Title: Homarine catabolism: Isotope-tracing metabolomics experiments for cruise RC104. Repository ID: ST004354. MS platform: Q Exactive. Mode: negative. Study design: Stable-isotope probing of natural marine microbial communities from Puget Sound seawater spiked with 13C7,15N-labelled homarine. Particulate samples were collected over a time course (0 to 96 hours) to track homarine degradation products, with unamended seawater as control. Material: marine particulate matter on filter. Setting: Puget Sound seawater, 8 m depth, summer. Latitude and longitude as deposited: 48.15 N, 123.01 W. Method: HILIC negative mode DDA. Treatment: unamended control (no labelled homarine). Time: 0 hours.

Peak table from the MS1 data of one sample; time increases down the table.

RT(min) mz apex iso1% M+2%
0.06 63.991 3.6e4 - -
0.08 61.018 6.6e4 - -
0.13 61.017 7.2e4 - -
0.13 80.010 5.4e4 - -
0.15 211.279 5.4e4 - -
0.15 265.157 1.9e4 - -
0.15 182.931 1.3e4 - -
0.17 188.897 1.2e4 - -
0.19 216.076 1.4e4 - -
0.21 212.132 3.6e4 - -
0.21 130.930 1.3e4 - -
0.26 223.918 1.2e4 - -
0.29 189.077 3.5e4 - -
0.29 289.891 1.4e4 - -
0.29 107.037 1.3e4 - -
0.33 121.028 2.5e4 - -
0.33 61.998 1.9e4 - -
0.33 135.030 1.3e4 - -
0.36 61.115 7.9e4 - -
0.36 211.279 4.7e4 - -
0.36 166.956 4.1e4 - -
0.36 117.091 1.4e4 - -
0.38 61.027 1.2e4 - -
0.38 171.019 1.2e4 - -
0.40 61.017 7.9e4 - -
0.40 194.905 2.3e4 - -
0.42 116.034 1.2e4 - -
0.44 121.028 2.2e4 - -
0.44 203.093 1.1e4 - -
0.46 61.003 1.2e4 - -
0.48 61.036 3.6e4 - -
0.48 294.179 1.3e4 - -
0.50 161.046 2.7e4 - -
0.50 160.062 2.0e4 - -
0.50 151.061 1.8e4 - -
0.50 135.030 1.7e4 - -
0.50 94.040 1.6e4 - -
0.50 166.061 1.2e4 - -
0.52 61.017 5.8e4 - -
0.52 107.037 2.2e4 - -
